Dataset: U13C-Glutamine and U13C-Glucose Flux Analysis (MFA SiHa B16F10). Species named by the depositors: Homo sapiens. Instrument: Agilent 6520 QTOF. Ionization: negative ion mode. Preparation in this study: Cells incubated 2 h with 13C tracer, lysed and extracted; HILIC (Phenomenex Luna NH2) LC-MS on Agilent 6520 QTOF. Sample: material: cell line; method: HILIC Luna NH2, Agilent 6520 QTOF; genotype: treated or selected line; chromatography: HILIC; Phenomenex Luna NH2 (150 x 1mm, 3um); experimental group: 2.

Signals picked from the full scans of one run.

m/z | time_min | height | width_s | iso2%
333.092 | 5.31 | 1.4e4 | 39 | -
415.155 | 5.31 | 3.5e3 | 31 | -
383.145 | 5.34 | 2.4e4 | 33 | -
866.576 | 5.34 | 9.0e3 | 47 | -
192.049 | 5.36 | 1.4e4 | 38 | -
421.174 | 5.36 | 1.1e4 | 43 | -
865.570 | 5.36 | 6.9e3 | 53 | -
366.114 | 5.36 | 4.8e3 | 47 | -
203.082 | 5.37 | 1.3e5 | 33 | -
460.184 | 5.37 | 1.1e4 | 33 | -
493.195 | 5.39 | 4.7e3 | 27 | -
217.029 | 5.41 | 4.1e3 | 55 | -
240.080 | 5.41 | 4.0e3 | 77 | -
215.033 | 5.44 | 1.1e4 | 51 | -
367.106 | 5.44 | 8.5e3 | 41 | -
498.289 | 5.44 | 6.9e3 | 31 | -
863.565 | 5.46 | 2.3e4 | 40 | -
384.149 | 5.46 | 5.5e3 | 32 | -
193.054 | 5.46 | 4.8e3 | 150 | -
519.183 | 5.46 | 4.0e3 | 32 | -
148.043 | 5.47 | 6.1e4 | 50 | -
463.195 | 5.47 | 3.7e3 | 35 | -
129.055 | 5.49 | 6.0e4 | 50 | -
323.106 | 5.49 | 8.1e3 | 54 | 13
345.131 | 5.49 | 7.4e3 | 7 | -
143.107 | 5.49 | 3.5e3 | 52 | -
722.512 | 5.51 | 2.6e4 | 46 | 17
309.112 | 5.51 | 9.3e3 | 49 | -
487.175 | 5.51 | 5.3e3 | 27 | -
373.167 | 5.51 | 4.8e3 | 23 | -
725.522 | 5.51 | 3.5e3 | 40 | -
307.112 | 5.52 | 1.1e5 | 57 | -
328.109 | 5.52 | 1.7e4 | 42 | -
171.103 | 5.52 | 6.9e3 | 58 | -
150.041 | 5.52 | 3.5e3 | 50 | -
749.530 | 5.54 | 1.0e4 | 68 | -
229.134 | 5.54 | 8.0e3 | 62 | -
615.231 | 5.56 | 8.6e3 | 47 | 22
343.089 | 5.57 | 7.6e3 | 76 | -
751.538 | 5.57 | 4.3e3 | 62 | -
308.115 | 5.59 | 2.1e4 | 58 | -
149.047 | 5.59 | 5.4e3 | 51 | -
179.056 | 5.61 | 1.7e5 | 85 | -
359.119 | 5.61 | 6.6e3 | 69 | -
239.077 | 5.62 | 3.5e4 | 82 | -
748.528 | 5.62 | 1.9e4 | 59 | -
221.013 | 5.64 | 8.7e3 | 57 | -
161.045 | 5.64 | 8.4e3 | 92 | -
239.023 | 5.66 | 4.1e3 | 56 | -
114.056 | 5.84 | 7.7e3 | 61 | -
337.061 | 5.87 | 3.5e3 | 26 | -
61.989 | 5.89 | 9.1e3 | 50 | -
245.093 | 5.91 | 5.1e3 | 28 | -
774.545 | 5.91 | 4.3e3 | 57 | -
370.107 | 6.06 | 2.5e4 | 48 | -
242.079 | 6.44 | 1.9e4 | 96 | -
792.565 | 6.47 | 4.4e3 | 90 | -
316.116 | 6.52 | 3.1e4 | 92 | -
319.126 | 6.52 | 9.8e3 | 98 | -
171.006 | 6.52 | 9.7e3 | 88 | -
353.148 | 6.52 | 7.0e3 | 186 | -
115.041 | 6.54 | 4.8e3 | 40 | -
389.127 | 6.56 | 5.4e3 | 70 | -
599.316 | 6.56 | 4.2e3 | 28 | -
790.540 | 6.56 | 4.0e3 | 46 | -
245.090 | 6.59 | 5.5e3 | 69 | -
221.052 | 6.64 | 3.5e3 | 56 | -
318.100 | 6.69 | 8.1e3 | 91 | -
352.083 | 6.71 | 5.1e3 | 82 | -
130.053 | 6.79 | 6.8e3 | 84 | -
823.594 | 6.82 | 3.7e3 | 60 | -
574.481 | 6.84 | 3.4e3 | 44 | -
165.056 | 6.86 | 4.5e3 | 21 | -
819.594 | 6.89 | 7.7e3 | 60 | -
820.582 | 6.89 | 6.9e3 | 64 | -
572.480 | 6.89 | 5.9e3 | 45 | -
822.599 | 6.89 | 4.9e3 | 61 | -
818.591 | 6.96 | 1.5e4 | 60 | -
371.059 | 6.96 | 9.8e3 | 21 | 10
173.957 | 6.96 | 3.4e3 | 130 | -
821.595 | 7.01 | 8.5e3 | 64 | -
536.504 | 7.04 | 3.5e3 | 34 | -
596.525 | 7.07 | 3.4e3 | 34 | -
465.172 | 7.11 | 4.0e3 | 74 | -
232.924 | 7.11 | 3.4e3 | 121 | -
599.231 | 7.14 | 3.4e3 | 68 | -
154.946 | 7.16 | 1.6e4 | 179 | -
285.100 | 7.16 | 7.5e3 | 256 | -
136.936 | 7.17 | 4.8e3 | 162 | -
352.076 | 7.22 | 3.6e3 | 17 | -
716.522 | 7.26 | 5.3e3 | 40 | 17
766.538 | 7.27 | 1.7e4 | 38 | -
767.541 | 7.32 | 8.9e3 | 37 | 15
742.538 | 7.34 | 6.1e3 | 48 | -
207.068 | 7.42 | 1.9e4 | 366 | -
437.168 | 7.47 | 9.2e3 | 43 | -
160.042 | 7.47 | 3.8e3 | 16 | -
844.603 | 7.49 | 4.1e3 | 73 | -
192.065 | 7.51 | 2.5e4 | 21 | -
406.155 | 7.51 | 5.5e3 | 88 | -
834.528 | 7.52 | 3.5e4 | 25 | -
392.137 | 7.52 | 6.8e3 | 60 | -
193.061 | 7.56 | 5.4e3 | 20 | -
176.040 | 7.66 | 1.2e4 | 47 | -
448.304 | 7.69 | 4.1e3 | 25 | -
837.545 | 7.74 | 2.1e4 | 41 | -
202.048 | 7.74 | 5.5e3 | 63 | -
836.543 | 7.79 | 3.7e4 | 38 | -
810.528 | 7.84 | 8.1e3 | 37 | -
163.038 | 7.91 | 8.7e3 | 52 | -
383.121 | 7.91 | 8.1e3 | 46 | -
180.065 | 7.94 | 3.4e5 | 50 | -
354.031 | 7.94 | 3.7e3 | 59 | -
838.553 | 7.97 | 1.2e4 | 69 | 33
327.062 | 7.97 | 7.6e3 | 34 | -
146.026 | 7.97 | 5.3e3 | 47 | -
152.000 | 8.02 | 1.2e4 | 19 | -
762.518 | 8.04 | 5.0e3 | 33 | -
812.543 | 8.07 | 1.3e4 | 39 | -
763.522 | 8.07 | 5.3e3 | 31 | -
190.052 | 8.07 | 4.3e3 | 31 | -
786.528 | 8.09 | 3.1e4 | 30 | -
760.512 | 8.09 | 2.7e4 | 30 | -
166.016 | 8.17 | 6.7e3 | 36 | -
249.025 | 8.19 | 5.0e3 | 24 | -
750.542 | 8.22 | 6.7e3 | 62 | -
124.006 | 8.24 | 1.3e5 | 39 | 5
271.002 | 8.26 | 6.3e3 | 34 | -
178.049 | 8.27 | 2.1e4 | 36 | -
751.545 | 8.27 | 3.6e3 | 60 | -
774.529 | 8.34 | 5.8e3 | 52 | -
249.030 | 8.36 | 4.3e3 | 10 | -
776.557 | 8.39 | 4.0e3 | 72 | -
330.118 | 8.49 | 5.2e3 | 23 | -
74.024 | 8.54 | 9.8e3 | 68 | -
118.049 | 8.56 | 7.2e4 | 71 | -
259.089 | 8.56 | 5.1e3 | 17 | -
790.550 | 9.11 | 9.3e3 | 70 | -
814.555 | 9.14 | 3.4e3 | 116 | -
788.543 | 9.16 | 4.9e4 | 70 | -
791.554 | 9.21 | 5.9e3 | 71 | -
780.565 | 9.21 | 3.9e3 | 79 | -
442.134 | 9.21 | 3.6e3 | 93 | -
789.547 | 9.22 | 2.4e4 | 71 | -
249.036 | 9.27 | 1.0e4 | 93 | -
247.039 | 9.29 | 2.5e4 | 87 | -
441.131 | 9.32 | 1.0e4 | 97 | -
325.029 | 9.32 | 7.2e3 | 93 | 38
288.065 | 9.32 | 3.5e3 | 56 | -
443.130 | 9.37 | 5.3e3 | 94 | -
223.048 | 9.42 | 3.8e3 | 87 | -
174.086 | 9.44 | 2.5e4 | 49 | -
131.080 | 9.46 | 1.6e4 | 58 | -
221.051 | 9.47 | 8.7e3 | 82 | -
145.060 | 9.51 | 8.0e3 | 57 | 14
345.088 | 9.54 | 6.3e3 | 88 | -
330.917 | 9.74 | 5.9e3 | 48 | -
215.033 | 9.79 | 3.6e3 | 47 | -
329.095 | 9.79 | 3.6e3 | 21 | -
261.055 | 9.81 | 7.0e3 | 79 | -
248.042 | 9.81 | 4.1e3 | 81 | -
258.919 | 9.82 | 1.1e4 | 42 | -
955.971 | 9.84 | 3.1e4 | 42 | 35
331.101 | 9.84 | 3.7e3 | 53 | -
312.907 | 9.86 | 5.4e3 | 35 | -
208.933 | 9.87 | 6.1e3 | 46 | -
367.242 | 9.87 | 5.4e3 | 86 | -
328.150 | 9.89 | 3.5e3 | 34 | -
221.108 | 9.89 | 3.4e3 | 43 | -
274.050 | 9.94 | 5.8e3 | 93 | -
219.078 | 9.97 | 5.5e3 | 8 | -
300.039 | 9.97 | 3.5e3 | 17 | -
202.052 | 9.99 | 2.3e4 | 10 | -
270.974 | 9.99 | 4.8e3 | 18 | -
216.067 | 9.99 | 4.4e3 | 10 | -
388.123 | 9.99 | 3.7e3 | 10 | -
208.070 | 9.99 | 3.4e3 | 12 | -
205.062 | 10.01 | 3.3e4 | 9 | -
204.065 | 10.01 | 1.0e4 | 9 | -
227.031 | 10.01 | 1.0e4 | 13 | -
201.058 | 10.01 | 6.0e3 | 9 | -
203.059 | 10.02 | 3.4e3 | 9 | -
224.021 | 10.04 | 1.7e4 | 13 | -
301.999 | 10.04 | 6.9e3 | 13 | 24
305.009 | 10.04 | 5.0e3 | 13 | -
115.021 | 10.04 | 4.0e3 | 12 | -
181.050 | 10.06 | 8.4e3 | 13 | -
190.051 | 10.07 | 6.3e4 | 8 | -
193.061 | 10.07 | 4.3e4 | 9 | -
187.041 | 10.07 | 2.4e4 | 9 | -
189.050 | 10.07 | 2.1e4 | 9 | -
192.063 | 10.07 | 1.3e4 | 8 | -
273.985 | 10.07 | 7.0e3 | 17 | -
186.045 | 10.07 | 5.6e3 | 8 | -
524.297 | 10.07 | 4.7e3 | 18 | -
291.996 | 10.09 | 4.9e3 | 11 | -
452.177 | 10.22 | 3.8e3 | 22 | -
438.165 | 10.24 | 9.2e3 | 23 | -
322.077 | 10.26 | 2.6e4 | 21 | -
321.080 | 10.26 | 6.4e3 | 21 | -
218.103 | 10.27 | 3.2e5 | 21 | 2
254.079 | 10.27 | 2.0e4 | 21 | -
146.081 | 10.27 | 1.5e4 | 20 | -
400.054 | 10.27 | 4.7e3 | 22 | -
154.062 | 10.29 | 7.1e4 | 41 | 1
256.077 | 10.31 | 6.4e3 | 22 | -
445.199 | 10.31 | 3.9e3 | 18 | -
216.086 | 10.31 | 3.6e3 | 25 | -
437.211 | 10.32 | 1.2e4 | 13 | -
88.041 | 10.32 | 4.4e3 | 19 | -
128.035 | 10.47 | 2.8e4 | 18 | -
214.048 | 10.47 | 2.3e4 | 31 | -
152.995 | 10.52 | 1.0e4 | 16 | -
146.046 | 10.72 | 1.8e4 | 18 | -
148.052 | 10.72 | 8.1e3 | 17 | -
185.022 | 10.72 | 7.2e3 | 17 | -
287.142 | 10.72 | 3.4e3 | 21 | -
232.924 | 10.81 | 6.3e3 | 47 | -
207.069 | 10.82 | 1.1e4 | 120 | -
176.044 | 10.91 | 6.6e3 | 59 | -
116.964 | 10.99 | 3.5e3 | 22 | -
194.939 | 11.06 | 3.9e3 | 38 | -
188.939 | 11.06 | 3.4e3 | 22 | -
135.030 | 11.27 | 1.5e4 | 21 | 5
440.930 | 11.27 | 3.6e3 | 12 | -
139.043 | 11.32 | 4.2e3 | 21 | -
216.099 | 11.36 | 2.1e4 | 25 | -
273.127 | 11.41 | 1.6e4 | 20 | -
298.101 | 11.44 | 4.1e3 | 27 | -
388.028 | 11.61 | 4.4e3 | 60 | -
271.099 | 11.64 | 4.6e3 | 107 | -
422.992 | 11.64 | 4.5e3 | 71 | -
223.020 | 11.66 | 1.9e4 | 73 | -
358.942 | 11.66 | 6.4e3 | 100 | -
141.017 | 11.67 | 2.1e5 | 91 | -
469.028 | 11.67 | 1.6e4 | 58 | -
440.941 | 11.69 | 5.8e3 | 86 | -
306.026 | 11.69 | 3.7e3 | 69 | -
340.989 | 11.72 | 5.2e3 | 84 | -
345.015 | 11.74 | 2.0e4 | 79 | -
263.011 | 11.74 | 6.4e3 | 97 | -
504.995 | 11.74 | 4.9e3 | 60 | 10
59.015 | 11.76 | 4.4e4 | 99 | -
405.156 | 11.76 | 4.7e3 | 88 | -
633.032 | 11.76 | 4.0e3 | 48 | -
387.025 | 11.77 | 3.1e4 | 63 | -
492.989 | 11.77 | 1.2e4 | 66 | -
127.001 | 11.77 | 5.3e3 | 78 | -
656.994 | 11.79 | 3.8e3 | 53 | -
522.938 | 11.81 | 5.1e3 | 65 | -
305.022 | 11.82 | 3.5e4 | 68 | -
427.017 | 11.84 | 1.1e4 | 69 | -
551.030 | 11.84 | 9.1e3 | 52 | -
509.019 | 11.84 | 5.9e3 | 62 | -
142.020 | 11.86 | 1.1e4 | 90 | -
574.992 | 11.89 | 7.7e3 | 60 | -
362.972 | 11.94 | 3.9e3 | 99 | -
532.981 | 12.02 | 4.5e3 | 72 | -
410.987 | 12.04 | 1.8e4 | 83 | -
245.042 | 12.06 | 4.0e3 | 23 | -
271.098 | 12.07 | 3.5e3 | 81 | -
195.052 | 12.21 | 5.2e3 | 39 | -
201.071 | 12.26 | 4.1e3 | 37 | -
181.009 | 12.29 | 5.7e3 | 123 | -
450.979 | 12.29 | 5.1e3 | 86 | -
151.026 | 12.31 | 1.8e4 | 20 | -
255.107 | 12.32 | 4.1e3 | 27 | -
280.969 | 12.39 | 3.9e3 | 132 | -
328.984 | 12.42 | 1.5e4 | 107 | -
173.104 | 12.52 | 6.9e3 | 63 | -
368.976 | 12.56 | 6.7e3 | 108 | -
246.981 | 12.57 | 1.6e4 | 126 | -
276.942 | 12.62 | 5.0e3 | 151 | -
176.983 | 12.66 | 2.1e4 | 157 | -
352.945 | 12.66 | 4.4e3 | 56 | -
286.973 | 12.72 | 6.3e3 | 69 | -
270.941 | 12.87 | 4.9e3 | 68 | -
358.943 | 12.94 | 4.1e3 | 18 | -
198.965 | 12.96 | 5.7e3 | 81 | -
204.970 | 12.96 | 5.1e3 | 72 | -
254.960 | 12.99 | 6.2e3 | 167 | -
167.021 | 13.21 | 6.6e3 | 17 | -
131.082 | 13.24 | 4.0e3 | 42 | -
400.867 | 13.27 | 4.2e3 | 46 | -
334.896 | 13.32 | 4.8e3 | 47 | -
294.903 | 13.39 | 8.9e3 | 47 | -
145.099 | 13.51 | 1.9e4 | 55 | -
154.013 | 13.52 | 8.2e3 | 17 | -
157.022 | 13.52 | 4.0e3 | 18 | -
133.035 | 13.54 | 4.9e3 | 13 | -
135.040 | 13.56 | 1.0e4 | 17 | -
132.031 | 13.59 | 1.9e4 | 17 | -
134.037 | 13.59 | 8.0e3 | 18 | -
156.019 | 13.59 | 3.9e3 | 16 | -
136.044 | 13.59 | 3.6e3 | 17 | -
150.059 | 13.67 | 1.7e4 | 19 | -
170.035 | 13.67 | 1.4e4 | 22 | -
148.053 | 13.69 | 4.3e4 | 18 | -
149.056 | 13.69 | 2.1e4 | 20 | -
315.082 | 13.69 | 4.3e3 | 14 | -
173.042 | 13.69 | 4.0e3 | 23 | -
339.071 | 13.69 | 3.9e3 | 17 | -
313.986 | 13.69 | 3.4e3 | 22 | -
146.046 | 13.71 | 6.5e4 | 19 | -
168.028 | 13.71 | 2.2e4 | 22 | -
151.063 | 13.71 | 1.0e4 | 18 | -
128.036 | 13.71 | 7.9e3 | 19 | -
172.041 | 13.71 | 6.4e3 | 22 | -
169.031 | 13.71 | 5.4e3 | 22 | -
208.020 | 13.71 | 4.4e3 | 22 | -
275.999 | 13.71 | 3.9e3 | 24 | -
171.038 | 13.72 | 8.3e3 | 22 | -
130.042 | 13.72 | 5.5e3 | 19 | -
317.088 | 13.72 | 5.2e3 | 17 | -
319.094 | 13.72 | 4.0e3 | 17 | -
361.051 | 13.72 | 3.6e3 | 17 | -
147.049 | 13.74 | 1.6e4 | 20 | -
210.026 | 13.76 | 3.6e3 | 21 | -
273.992 | 13.77 | 5.4e3 | 26 | -
667.118 | 13.94 | 3.9e3 | 23 | -
98.953 | 13.94 | 3.8e3 | 50 | -
194.940 | 13.96 | 6.6e3 | 19 | -
228.932 | 13.96 | 6.3e3 | 42 | -
156.952 | 13.97 | 6.0e3 | 208 | -
567.053 | 13.99 | 4.0e3 | 18 | 26
545.071 | 14.01 | 6.9e3 | 20 | 16
188.940 | 14.02 | 1.8e4 | 44 | -
540.054 | 14.02 | 4.0e3 | 23 | 28
334.897 | 14.11 | 3.7e3 | 35 | -
116.963 | 14.12 | 1.0e4 | 156 | -
138.944 | 14.14 | 3.6e3 | 45 | -
134.974 | 14.14 | 3.4e3 | 148 | -
194.940 | 14.17 | 7.3e3 | 137 | -
122.968 | 14.21 | 8.6e3 | 39 | -
174.956 | 14.57 | 4.5e3 | 48 | -
122.982 | 14.64 | 9.8e3 | 21 | -
168.044 | 14.65 | 4.1e4 | 23 | 2
122.984 | 14.65 | 9.8e3 | 10 | -
256.898 | 14.65 | 4.1e3 | 27 | -
95.963 | 14.65 | 4.0e3 | 25 | -
242.081 | 14.67 | 3.5e4 | 21 | -
278.047 | 14.67 | 1.6e4 | 22 | -
96.971 | 14.67 | 1.5e4 | 23 | -
78.961 | 14.67 | 7.8e3 | 24 | -
182.059 | 14.69 | 1.6e4 | 24 | -
483.095 | 14.69 | 6.0e3 | 18 | -
521.079 | 14.69 | 5.5e3 | 18 | -
461.113 | 14.70 | 4.8e3 | 18 | -
356.024 | 14.70 | 4.8e3 | 27 | -
248.973 | 14.70 | 4.0e3 | 164 | -
167.036 | 14.70 | 3.9e3 | 23 | -
275.122 | 14.72 | 4.7e3 | 11 | -
244.058 | 14.75 | 9.4e3 | 24 | -
174.956 | 14.79 | 5.9e3 | 87 | -
308.083 | 15.35 | 8.8e4 | 21 | -
309.087 | 15.35 | 4.2e4 | 20 | -
306.077 | 15.37 | 1.7e5 | 20 | -
310.089 | 15.37 | 3.3e4 | 19 | -
328.059 | 15.37 | 2.1e4 | 24 | -
331.068 | 15.37 | 6.1e3 | 22 | -
350.041 | 15.37 | 5.7e3 | 26 | -
143.047 | 15.37 | 3.8e3 | 20 | -
330.065 | 15.39 | 1.1e4 | 23 | -
272.089 | 15.39 | 7.5e3 | 21 | -
274.094 | 15.39 | 4.2e3 | 21 | -
431.229 | 15.39 | 3.9e3 | 20 | -
311.093 | 15.42 | 1.8e4 | 20 | -
329.062 | 15.42 | 6.3e3 | 18 | -
332.072 | 15.42 | 4.3e3 | 22 | -
514.217 | 15.42 | 3.5e3 | 11 | -
263.007 | 15.44 | 5.3e3 | 46 | 15
295.043 | 15.50 | 7.7e3 | 17 | -
199.969 | 15.54 | 4.3e3 | 14 | -
526.165 | 15.57 | 5.0e4 | 20 | 11
375.032 | 15.64 | 9.0e3 | 18 | -
353.050 | 15.65 | 2.3e5 | 17 | 8
267.092 | 15.65 | 3.8e3 | 16 | -
454.112 | 15.69 | 3.7e3 | 19 | 17
245.114 | 15.69 | 3.4e3 | 18 | -
329.100 | 15.70 | 4.6e3 | 7 | -
229.135 | 15.72 | 2.1e4 | 18 | -
328.112 | 15.72 | 1.4e4 | 16 | -
507.056 | 15.72 | 5.2e3 | 17 | 20
230.137 | 15.72 | 3.8e3 | 8 | -
307.112 | 15.74 | 1.2e5 | 18 | -
373.085 | 15.74 | 9.7e3 | 18 | -
273.124 | 15.74 | 3.4e3 | 14 | -
333.091 | 15.75 | 7.6e3 | 19 | -
329.095 | 15.79 | 4.4e3 | 12 | -
289.102 | 15.82 | 3.3e4 | 18 | 9
188.057 | 15.84 | 5.8e3 | 16 | -
174.042 | 15.89 | 7.5e4 | 15 | -
130.052 | 15.89 | 1.4e4 | 15 | -
161.046 | 15.89 | 6.1e3 | 15 | -
180.062 | 15.89 | 4.1e3 | 13 | -
176.048 | 15.90 | 4.5e4 | 15 | -
179.058 | 15.90 | 1.3e4 | 14 | -
132.058 | 15.90 | 7.3e3 | 15 | -
131.055 | 15.90 | 3.6e3 | 16 | -
177.051 | 15.92 | 2.8e4 | 16 | -
